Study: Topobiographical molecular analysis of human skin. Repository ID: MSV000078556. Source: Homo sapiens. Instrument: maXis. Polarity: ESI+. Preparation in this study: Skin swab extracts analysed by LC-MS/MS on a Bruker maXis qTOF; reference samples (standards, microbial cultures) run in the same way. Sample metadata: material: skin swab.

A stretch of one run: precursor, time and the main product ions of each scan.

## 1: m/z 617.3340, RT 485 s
#;m/z;intensidade
1;104.990;5
2;110.981;6
3;135.091;5
4;141.930;6
5;142.938;6
6;149.013;5
7;177.114;4
8;221.077;4
9;222.074;5
10;239.095;5
11;242.105;5
12;243.118;5
13;255.199;6
14;270.172;5
15;283.100;6
16;287.144;5
17;288.140;7
18;497.389;17
19;498.384;7
20;513.383;6
21;528.850;5
22;537.365;7
23;538.462;13
24;539.452;4
25;540.476;4
26;572.930;5
27;613.439;5
28;617.327;100

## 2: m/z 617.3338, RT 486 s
#;m/z;intensidade
1;101.059;4
2;107.004;6
3;142.162;4
4;142.939;3
5;159.117;4
6;184.892;4
7;217.139;3
8;228.141;4
9;237.070;3
10;239.086;3
11;240.094;4
12;255.110;3
13;262.972;4
14;264.241;4
15;265.104;3
16;283.115;4
17;285.225;3
18;449.318;3
19;450.116;4
20;470.354;4
21;497.383;7
22;513.381;3
23;536.242;4
24;537.442;6
25;538.466;3
26;539.481;7
27;564.405;4
28;617.330;100

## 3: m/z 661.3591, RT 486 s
#;m/z;intensidade
1;109.102;6
2;142.943;9
3;199.125;6
4;227.124;6
5;229.160;5
6;239.086;6
7;306.103;5
8;345.055;5
9;349.260;5
10;351.258;5
11;369.260;5
12;419.859;5
13;449.117;5
14;538.469;6
15;541.402;22
16;542.413;13
17;557.396;5
18;562.348;6
19;566.504;6
20;582.472;8
21;596.539;7
22;608.441;5
23;610.955;5
24;615.213;7
25;616.437;5
26;616.960;5
27;619.199;5
28;661.355;100

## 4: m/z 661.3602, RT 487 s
#;m/z;intensidade
1;109.098;2
2;117.095;2
3;131.006;2
4;143.107;2
5;151.037;3
6;177.043;2
7;193.080;2
8;239.090;4
9;265.972;2
10;283.119;3
11;337.103;4
12;361.279;2
13;406.314;2
14;471.341;3
15;507.422;3
16;515.385;4
17;531.391;2
18;532.381;2
19;538.462;3
20;541.402;11
21;542.416;10
22;557.396;5
23;581.393;3
24;582.488;3
25;607.926;2
26;616.439;4
27;618.902;3
28;661.356;100

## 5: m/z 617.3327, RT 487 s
#;m/z;intensidade
1;115.113;6
2;122.060;6
3;142.940;6
4;163.137;6
5;205.119;6
6;215.119;6
7;227.202;6
8;239.088;14
9;243.142;7
10;265.175;6
11;288.181;7
12;299.302;6
13;327.207;9
14;335.108;6
15;337.093;6
16;347.215;6
17;497.382;12
18;498.378;7
19;513.375;7
20;537.372;14
21;537.426;15
22;538.463;17
23;539.483;12
24;544.426;7
25;563.903;11
26;572.416;12
27;572.919;6
28;617.330;100

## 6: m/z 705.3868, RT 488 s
#;m/z;intensidade
1;231.154;4
2;239.091;8
3;241.132;4
4;243.121;6
5;244.123;5
6;265.097;4
7;282.716;4
8;287.148;4
9;309.129;9
10;317.721;5
11;327.142;4
12;331.229;4
13;350.781;4
14;365.132;31
15;422.381;4
16;507.270;4
17;564.987;5
18;571.308;4
19;582.496;5
20;585.435;20
21;586.433;17
22;605.443;5
23;617.324;10
24;619.486;5
25;694.984;10
26;702.789;4
27;703.503;9
28;705.384;100

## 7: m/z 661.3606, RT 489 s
#;m/z;intensidade
1;142.940;2
2;155.180;2
3;196.067;1
4;221.081;2
5;239.081;4
6;241.101;3
7;243.117;2
8;265.106;4
9;283.109;3
10;288.149;3
11;317.243;2
12;327.157;1
13;406.293;2
14;425.328;2
15;497.381;3
16;537.383;2
17;541.409;13
18;542.417;7
19;557.409;3
20;581.394;4
21;581.457;4
22;582.405;2
23;582.500;2
24;583.494;2
25;617.163;2
26;659.493;3
27;659.548;1
28;661.358;100

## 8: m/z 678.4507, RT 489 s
#;m/z;intensidade
1;111.044;7
2;117.095;7
3;164.986;7
4;220.135;7
5;233.175;9
6;273.167;7
7;280.118;8
8;296.205;7
9;303.157;7
10;309.189;7
11;337.106;51
12;338.115;9
13;361.735;11
14;365.134;61
15;367.145;7
16;525.792;8
17;537.495;8
18;538.311;11
19;552.407;9
20;581.466;35
21;582.462;16
22;598.493;100
23;599.490;32
24;601.493;9
25;603.445;15
26;626.284;8
27;638.479;9
28;673.978;9

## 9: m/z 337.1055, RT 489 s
#;m/z;intensidade
1;335.979;6
2;337.102;100

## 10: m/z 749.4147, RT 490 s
#;m/z;intensidade
1;151.032;6
2;173.156;3
3;176.139;4
4;184.882;3
5;194.936;4
6;211.924;4
7;233.178;5
8;240.108;5
9;252.178;4
10;272.205;7
11;283.125;4
12;287.142;6
13;320.200;4
14;327.758;4
15;347.282;5
16;407.109;4
17;408.273;4
18;449.318;8
19;585.428;5
20;626.517;5
21;629.461;37
22;630.459;11
23;648.478;5
24;649.471;7
25;661.355;9
26;662.355;3
27;663.354;5
28;749.407;100

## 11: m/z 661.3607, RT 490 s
#;m/z;intensidade
1;113.058;2
2;133.084;2
3;142.937;4
4;223.962;2
5;232.125;2
6;239.087;3
7;283.111;3
8;299.285;4
9;309.192;2
10;337.100;3
11;382.263;2
12;400.310;2
13;439.887;2
14;527.311;2
15;541.411;13
16;542.410;5
17;553.917;2
18;557.406;3
19;581.403;5
20;581.464;7
21;582.492;9
22;583.497;4
23;616.466;3
24;650.971;3
25;651.459;2
26;653.938;2
27;659.471;6
28;661.355;100

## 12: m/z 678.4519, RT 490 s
#;m/z;intensidade
1;117.089;4
2;133.090;5
3;135.103;4
4;159.112;4
5;248.830;5
6;256.172;4
7;299.290;4
8;306.736;4
9;334.770;4
10;337.102;21
11;337.902;4
12;355.777;4
13;365.138;22
14;366.138;17
15;392.157;4
16;546.841;5
17;581.464;21
18;582.483;4
19;583.486;7
20;598.376;4
21;598.489;100
22;599.494;38
23;600.493;4
24;603.448;32
25;630.461;4
26;641.279;4
27;673.966;4
28;676.469;4

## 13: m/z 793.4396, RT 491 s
#;m/z;intensidade
1;115.073;7
2;135.075;5
3;154.979;7
4;200.023;6
5;257.124;6
6;271.082;7
7;271.153;6
8;283.120;6
9;302.998;6
10;415.183;6
11;443.372;5
12;449.326;5
13;661.359;10
14;670.554;5
15;673.489;37
16;674.407;6
17;674.493;9
18;689.161;6
19;691.502;17
20;692.488;12
21;693.511;11
22;705.386;8
23;706.359;5
24;706.398;14
25;785.073;6
26;788.732;5
27;790.352;5
28;793.437;100

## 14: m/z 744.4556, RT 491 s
#;m/z;intensidade
1;141.121;3
2;151.029;3
3;212.182;3
4;232.196;4
5;233.170;4
6;269.721;3
7;277.088;3
8;282.702;3
9;299.241;3
10;327.140;3
11;337.102;3
12;409.314;3
13;438.200;3
14;532.836;3
15;603.437;5
16;619.433;7
17;620.443;3
18;629.461;22
19;647.470;100
20;648.474;40
21;648.555;3
22;649.484;3
23;650.479;4
24;663.436;4
25;703.457;3
26;738.836;3
27;738.955;3
28;741.737;3

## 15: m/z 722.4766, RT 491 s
#;m/z;intensidade
1;106.073;2
2;182.997;2
3;227.202;3
4;239.138;3
5;278.201;2
6;283.164;2
7;302.202;2
8;325.117;2
9;431.207;2
10;431.323;3
11;555.228;2
12;565.298;2
13;585.429;2
14;598.486;4
15;623.282;2
16;625.483;10
17;626.517;31
18;626.602;3
19;626.987;2
20;627.521;13
21;628.528;2
22;634.040;2
23;642.512;100
24;643.517;35
25;644.523;9
26;645.527;3
27;647.467;23
28;720.523;3

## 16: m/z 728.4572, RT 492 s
#;m/z;intensidade
1;175.096;2
2;177.110;3
3;206.132;3
4;253.104;2
5;284.732;2
6;405.313;3
7;421.270;3
8;487.303;3
9;540.841;2
10;603.444;62
11;604.446;19
12;605.451;5
13;606.462;5
14;626.597;2
15;628.518;7
16;637.378;4
17;642.510;4
18;643.527;4
19;647.471;100
20;648.473;39
21;649.480;16
22;650.506;5
23;685.501;2
24;687.512;3
25;699.534;3
26;716.456;2
27;726.553;4
28;726.909;3

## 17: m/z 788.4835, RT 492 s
#;m/z;intensidade
1;673.484;4
2;687.544;4
3;688.542;4
4;689.535;2
5;691.498;100
6;691.756;2
7;692.499;45
8;693.499;6
9;694.510;2
10;705.381;3

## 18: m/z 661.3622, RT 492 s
#;m/z;intensidade
1;131.075;2
2;131.985;3
3;133.086;2
4;141.161;2
5;151.031;4
6;193.042;3
7;195.061;4
8;221.073;3
9;237.072;4
10;239.087;6
11;317.243;3
12;372.246;3
13;402.301;3
14;541.408;20
15;542.409;12
16;542.665;3
17;543.418;3
18;557.390;3
19;573.306;3
20;581.460;10
21;582.463;3
22;582.489;5
23;583.530;3
24;650.693;2
25;651.465;4
26;653.419;2
27;659.472;6
28;661.357;100

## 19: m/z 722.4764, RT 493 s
#;m/z;intensidade
1;133.088;3
2;415.256;2
3;598.479;4
4;599.478;2
5;625.492;10
6;626.518;17
7;627.526;5
8;642.516;100
9;643.515;47
10;644.519;12
11;647.469;14
12;720.472;2

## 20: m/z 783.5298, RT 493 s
#;m/z;intensidade
1;133.086;3
2;141.114;2
3;177.114;5
4;188.923;4
5;207.057;2
6;227.202;3
7;233.162;3
8;259.104;3
9;291.722;3
10;345.195;3
11;365.142;2
12;459.286;2
13;487.346;2
14;497.879;2
15;498.696;2
16;573.291;3
17;601.502;3
18;647.462;4
19;663.437;3
20;669.521;3
21;686.541;100
22;687.541;53
23;688.357;3
24;688.546;7
25;689.549;4
26;691.496;93
27;692.493;4
28;708.475;5

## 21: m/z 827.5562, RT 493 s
#;m/z;intensidade
1;89.059;3
2;133.086;4
3;143.107;4
4;173.152;3
5;177.088;3
6;199.136;3
7;241.218;4
8;247.070;4
9;255.231;6
10;266.102;3
11;425.085;4
12;441.297;3
13;487.188;4
14;669.516;4
15;695.411;3
16;707.473;4
17;713.551;4
18;719.455;3
19;729.650;3
20;730.567;100
21;731.352;3
22;731.488;3
23;731.568;59
24;732.572;19
25;735.521;92
26;736.527;14
27;751.517;4
28;825.031;3

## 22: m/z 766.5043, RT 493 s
#;m/z;intensidade
1;117.084;5
2;129.091;4
3;133.090;4
4;141.121;5
5;157.100;5
6;161.135;5
7;168.934;4
8;201.113;6
9;227.199;5
10;228.201;6
11;484.813;5
12;526.913;5
13;632.463;5
14;642.513;18
15;669.515;10
16;670.548;40
17;671.543;9
18;672.544;6
19;672.556;5
20;686.543;100
21;686.730;8
22;687.545;52
23;687.661;5
24;688.548;17
25;690.455;6
26;691.488;26
27;692.504;4
28;705.398;7

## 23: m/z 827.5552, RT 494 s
#;m/z;intensidade
1;111.115;3
2;133.087;3
3;139.083;3
4;225.064;3
5;277.095;3
6;292.129;4
7;412.776;4
8;663.950;3
9;707.460;7
10;713.533;3
11;730.566;100
12;730.663;7
13;730.703;3
14;731.568;47
15;732.570;8
16;732.808;2
17;735.521;88
18;736.527;7
19;737.560;4
20;751.508;4
21;815.561;3
22;824.577;4
23;825.386;3

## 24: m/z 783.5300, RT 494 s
#;m/z;intensidade
1;123.077;5
2;175.952;5
3;281.136;5
4;336.256;5
5;337.763;7
6;373.248;5
7;647.481;4
8;663.443;4
9;686.422;5
10;686.544;100
11;687.542;51
12;688.546;13
13;689.548;4
14;690.591;5
15;691.497;96
16;692.492;11
17;707.465;5
18;766.488;3
19;780.528;3

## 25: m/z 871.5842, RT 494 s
#;m/z;intensidade
1;133.091;6
2;227.196;9
3;277.097;6
4;281.310;6
5;299.288;6
6;301.169;6
7;356.783;7
8;487.664;7
9;571.317;7
10;705.364;5
11;706.399;5
12;735.523;5
13;751.472;7
14;774.593;100
15;775.595;45
16;776.500;7
17;776.599;28
18;777.611;13
19;779.548;88
20;780.545;13
21;784.075;8
22;826.978;9
23;854.526;8
24;859.516;6
25;869.380;6

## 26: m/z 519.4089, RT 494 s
#;m/z;intensidade
1;105.031;7
2;115.113;21
3;117.089;11
4;173.152;27
5;174.153;12
6;177.096;8
7;185.127;8
8;231.192;11
9;241.196;15
10;255.157;8
11;261.218;9
12;269.718;22
13;270.219;13
14;298.738;9
15;327.765;13
16;365.282;8
17;385.793;8
18;405.328;12
19;472.818;12
20;510.891;100
21;511.391;49
22;511.897;28
23;512.400;10
24;512.912;12
25;513.367;55
26;513.867;15
27;514.189;8
28;519.405;61

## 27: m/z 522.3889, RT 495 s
#;m/z;intensidade
1;115.111;32
2;117.090;22
3;173.154;56
4;174.157;12
5;214.153;16
6;231.196;22
7;233.179;21
8;241.198;15
9;243.172;28
10;270.216;15
11;272.198;15
12;272.695;17
13;289.234;15
14;301.722;14
15;330.739;13
16;347.273;14
17;429.275;14
18;510.894;74
19;511.393;53
20;511.892;42
21;513.369;67
22;513.867;56
23;514.370;12
24;514.862;12
25;519.409;53
26;519.904;33
27;520.401;24
28;522.387;100

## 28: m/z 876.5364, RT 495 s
#;m/z;intensidade
1;113.056;4
2;128.951;4
3;238.966;4
4;331.167;4
5;497.302;4
6;549.261;4
7;576.896;5
8;751.483;5
9;761.529;13
10;761.614;4
11;762.569;4
12;774.586;6
13;775.607;11
14;776.598;11
15;777.616;4
16;777.930;4
17;779.550;100
18;780.548;54
19;781.551;17
20;782.573;3
21;793.430;6
22;794.440;7
23;795.428;4
24;795.491;4
25;802.610;3
26;859.394;5
27;859.490;3
28;874.675;3

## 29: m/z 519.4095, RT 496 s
#;m/z;intensidade
1;115.112;25
2;116.116;5
3;117.090;10
4;173.153;32
5;174.157;7
6;175.132;10
7;214.157;8
8;231.196;16
9;233.175;5
10;243.175;18
11;269.719;20
12;270.220;8
13;272.196;6
14;289.235;11
15;291.216;7
16;298.739;10
17;301.214;8
18;327.756;10
19;347.272;5
20;405.326;6
21;510.892;100
22;511.393;72
23;511.894;14
24;512.396;11
25;512.905;5
26;513.371;45
27;513.872;15
28;519.405;76

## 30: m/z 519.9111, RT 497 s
#;m/z;intensidade
1;115.111;22
2;117.090;24
3;173.154;67
4;174.153;9
5;175.132;9
6;185.132;8
7;214.157;24
8;231.195;28
9;233.174;9
10;241.201;13
11;243.178;19
12;251.189;9
13;269.719;25
14;272.197;11
15;289.240;13
16;298.742;23
17;301.217;9
18;327.761;7
19;347.281;8
20;359.258;8
21;510.890;100
22;511.395;75
23;511.895;44
24;512.396;8
25;513.370;57
26;513.870;33
27;514.374;12
28;519.905;69

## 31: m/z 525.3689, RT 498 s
#;m/z;intensidade
1;115.113;15
2;173.154;13
3;185.136;6
4;214.154;18
5;233.168;10
6;243.176;12
7;244.169;6
8;272.195;21
9;272.697;10
10;273.177;6
11;273.206;6
12;302.220;6
13;330.231;6
14;330.736;13
15;369.249;7
16;506.337;7
17;513.370;22
18;513.869;41
19;514.375;35
20;514.875;8
21;521.882;46
22;522.385;100
23;522.600;9
24;522.888;56
25;523.268;6
26;523.387;10
27;523.819;7

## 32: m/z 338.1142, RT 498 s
#;m/z;intensidade
1;125.101;100
2;125.986;95

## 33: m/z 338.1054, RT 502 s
#;m/z;intensidade
1;109.104;23
2;127.111;23
3;298.306;21
4;338.108;100

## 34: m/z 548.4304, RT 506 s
#;m/z;intensidade
1;115.111;13
2;117.094;9
3;173.154;18
4;174.158;9
5;175.134;9
6;193.143;5
7;214.155;6
8;231.195;14
9;241.198;5
10;243.177;10
11;250.203;5
12;261.203;8
13;269.718;15
14;270.218;7
15;272.192;6
16;298.742;14
17;327.760;7
18;330.236;6
19;463.362;6
20;539.912;87
21;540.415;91
22;540.916;24
23;541.412;6
24;541.930;5
25;542.388;26
26;542.890;27
27;543.389;5
28;548.428;100

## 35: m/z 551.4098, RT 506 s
#;m/z;intensidade
1;99.082;9
2;117.090;19
3;173.156;40
4;174.156;13
5;214.154;9
6;231.193;41
7;233.177;29
8;269.716;15
9;272.201;16
10;295.230;8
11;301.216;15
12;301.725;9
13;311.218;9
14;327.763;15
15;330.235;9
16;330.744;9
17;371.238;10
18;388.294;12
19;539.908;47
20;540.414;66
21;540.915;30
22;541.425;15
23;542.394;25
24;542.895;30
25;548.424;89
26;548.929;65
27;549.429;53
28;551.404;100

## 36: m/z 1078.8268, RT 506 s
#;m/z;intensidade
1;173.149;6
2;233.162;7
3;421.837;6
4;482.277;7
5;509.817;6
6;712.996;7
7;764.717;7
8;872.752;6
9;1045.833;7
10;1052.324;6
11;1062.765;9
12;1078.817;100

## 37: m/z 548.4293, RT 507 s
#;m/z;intensidade
1;115.112;14
2;117.091;6
3;173.152;18
4;175.132;5
5;231.196;9
6;233.173;9
7;243.177;7
8;269.719;12
9;272.202;3
10;289.239;4
11;291.218;5
12;298.738;10
13;299.237;5
14;301.718;3
15;327.758;4
16;330.737;3
17;347.278;5
18;357.283;3
19;405.322;5
20;539.913;81
21;540.416;49
22;540.913;18
23;541.413;4
24;541.921;3
25;542.393;20
26;542.891;13
27;543.395;5
28;548.427;100

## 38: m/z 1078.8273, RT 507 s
#;m/z;intensidade
1;99.078;5
2;117.096;3
3;121.102;3
4;173.153;5
5;174.154;4
6;216.062;4
7;231.194;8
8;264.254;3
9;289.275;3
10;347.286;3
11;365.127;3
12;413.257;3
13;1040.753;3
14;1061.797;3
15;1062.782;4
16;1063.793;3
17;1065.665;3
18;1078.814;100

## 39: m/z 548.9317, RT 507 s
#;m/z;intensidade
1;115.112;12
2;117.091;12
3;173.153;33
4;174.156;12
5;175.134;8
6;193.146;5
7;214.154;6
8;231.194;14
9;233.173;7
10;241.198;5
11;243.177;8
12;269.720;24
13;270.223;6
14;291.212;5
15;298.738;11
16;299.237;6
17;301.217;10
18;327.757;6
19;386.294;5
20;429.281;5
21;539.913;100
22;540.412;59
23;540.915;21
24;541.419;10
25;542.390;35
26;542.893;13
27;543.384;8
28;548.928;86

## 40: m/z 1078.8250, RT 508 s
#;m/z;intensidade
1;115.112;5
2;117.091;3
3;147.887;2
4;154.059;2
5;159.134;2
6;173.154;7
7;231.194;5
8;249.204;1
9;251.122;2
10;289.232;3
11;291.215;4
12;328.752;1
13;347.290;1
14;348.280;2
15;463.358;1
16;476.210;2
17;522.423;1
18;638.483;2
19;644.617;2
20;673.457;2
21;720.400;1
22;891.690;2
23;941.123;2
24;1036.300;2
25;1061.786;3
26;1062.793;3
27;1067.580;1
28;1078.818;100

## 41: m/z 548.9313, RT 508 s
#;m/z;intensidade
1;115.112;29
2;117.091;14
3;173.152;30
4;174.157;8
5;175.133;11
6;214.157;6
7;231.195;17
8;233.174;5
9;241.201;5
10;243.176;6
11;269.718;13
12;270.220;7
13;272.193;9
14;289.236;7
15;298.740;14
16;299.238;6
17;327.760;7
18;347.276;7
19;359.256;5
20;385.794;6
21;539.912;100
22;540.413;76
23;540.918;33
24;541.417;11
25;542.391;31
26;542.890;16
27;543.393;10
28;548.927;89

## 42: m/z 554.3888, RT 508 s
#;m/z;intensidade
1;115.111;17
2;117.091;6
3;173.154;17
4;185.134;9
5;186.123;6
6;214.155;9
7;233.173;6
8;243.178;12
9;244.176;8
10;272.194;9
11;272.700;7
12;289.233;6
13;302.224;7
14;313.194;6
15;371.249;9
16;387.267;7
17;429.285;6
18;504.361;6
19;542.387;23
20;542.892;29
21;543.392;19
22;550.839;6
23;550.902;64
24;551.405;100
25;551.907;70
26;552.409;29
27;554.386;63

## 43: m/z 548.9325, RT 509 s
#;m/z;intensidade
1;115.112;21
2;116.116;5
3;117.090;11
4;173.154;40
5;175.130;5
6;214.154;8
7;231.195;19
8;232.198;5
9;233.176;9
10;243.177;6
11;269.719;16
12;272.194;12
13;289.238;15
14;291.219;7
15;298.742;15
16;301.215;6
17;327.760;8
18;328.263;5
19;347.277;6
20;356.777;6
21;539.914;100
22;540.414;60
23;540.914;23
24;541.411;6
25;542.391;32
26;542.893;19
27;543.393;7
28;548.927;93

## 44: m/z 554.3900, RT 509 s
#;m/z;intensidade
1;115.113;19
2;173.153;25
3;174.155;5
4;185.133;8
5;214.155;17
6;231.194;13
7;272.196;10
8;272.701;6
9;273.168;6
10;301.217;7
11;302.057;5
12;313.195;5
13;332.205;5
14;359.755;6
15;388.278;5
16;445.318;5
17;542.392;18
18;542.897;47
19;543.396;36
20;543.898;17
21;544.388;6
22;550.902;67
23;551.405;100
24;551.904;70
25;552.409;14
26;554.389;37

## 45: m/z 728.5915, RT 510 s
#;m/z;intensidade
1;133.086;14
2;147.097;8
3;157.184;7
4;229.217;7
5;233.168;7
6;267.164;7
7;269.718;8
8;291.230;7
9;324.232;8
10;335.884;7
11;337.100;14
12;341.332;8
13;353.209;7
14;365.139;7
15;385.918;7
16;418.251;7
17;491.419;7
18;570.339;7
19;605.571;7
20;639.734;7
21;644.071;7
22;675.419;8
23;711.561;24
24;712.566;14
25;721.200;9
26;723.022;9
27;726.499;7
28;728.586;100

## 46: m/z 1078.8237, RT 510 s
#;m/z;intensidade
1;115.076;3
2;115.107;2
3;115.118;3
4;173.150;5
5;174.158;2
6;175.130;3
7;175.957;3
8;191.160;3
9;231.193;2
10;233.168;2
11;248.191;2
12;249.197;5
13;289.242;2
14;291.224;1
15;347.274;2
16;520.230;2
17;532.950;2
18;773.538;2
19;825.642;3
20;831.841;2
21;967.829;2
22;1061.819;4
23;1062.793;5
24;1078.819;100

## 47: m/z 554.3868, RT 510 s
#;m/z;intensidade
1;115.112;7
2;117.092;5
3;173.154;10
4;174.156;5
5;214.155;10
6;233.179;4
7;243.178;11
8;272.196;13
9;273.190;6
10;289.235;5
11;301.226;5
12;302.217;6
13;330.238;4
14;429.287;5
15;542.393;22
16;542.891;32
17;543.392;18
18;543.892;5
19;544.396;5
20;550.903;63
21;551.012;5
22;551.405;100
23;551.906;60
24;552.408;20
25;554.385;32

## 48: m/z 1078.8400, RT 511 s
#;m/z;intensidade
1;101.095;52
2;115.111;52
3;117.093;50
4;173.152;100
5;174.161;36
6;231.194;44
7;233.165;42
8;313.169;40
9;349.196;38
10;365.133;32
11;471.859;40
12;588.987;48
13;669.685;38
14;755.497;40
15;825.065;40
16;846.544;44
17;1076.830;36

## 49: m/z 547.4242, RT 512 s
#;m/z;intensidade
1;99.078;16
2;117.091;22
3;173.154;49
4;175.135;14
5;231.193;26
6;233.173;15
7;269.721;18
8;270.217;19
9;272.197;10
10;289.237;19
11;298.742;16
12;301.222;10
13;307.754;10
14;327.765;11
15;330.235;19
16;385.801;12
17;386.309;11
18;444.859;10
19;539.911;100
20;539.972;10
21;540.412;99
22;540.918;36
23;541.418;12
24;542.399;43
25;542.904;17

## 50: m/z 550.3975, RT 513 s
#;m/z;intensidade
1;115.110;46
2;135.001;13
3;156.958;14
4;173.154;27
5;174.157;18
6;175.130;16
7;231.194;18
8;243.178;18
9;247.205;11
10;269.719;14
11;272.200;19
12;272.700;11
13;290.236;12
14;298.736;25
15;299.244;12
16;300.738;11
17;301.228;20
18;308.239;11
19;337.095;13
20;429.281;17
21;539.908;100
22;540.417;70
23;540.916;15
24;542.391;30
25;542.888;14
26;545.229;11
27;547.416;19
28;548.426;91

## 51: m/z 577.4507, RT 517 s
#;m/z;intensidade
1;109.104;3
2;115.111;6
3;117.092;9
4;118.096;4
5;173.153;11
6;175.133;4
7;214.155;5
8;231.189;4
9;233.173;4
10;243.175;7
11;269.718;4
12;298.740;8
13;330.741;4
14;337.104;4
15;356.779;3
16;356.805;4
17;365.142;4
18;369.249;4
19;549.797;4
20;568.934;38
21;569.435;21
22;569.933;10
23;570.438;11
24;571.410;12
25;571.918;5
26;572.401;5
27;574.478;3
28;577.446;100
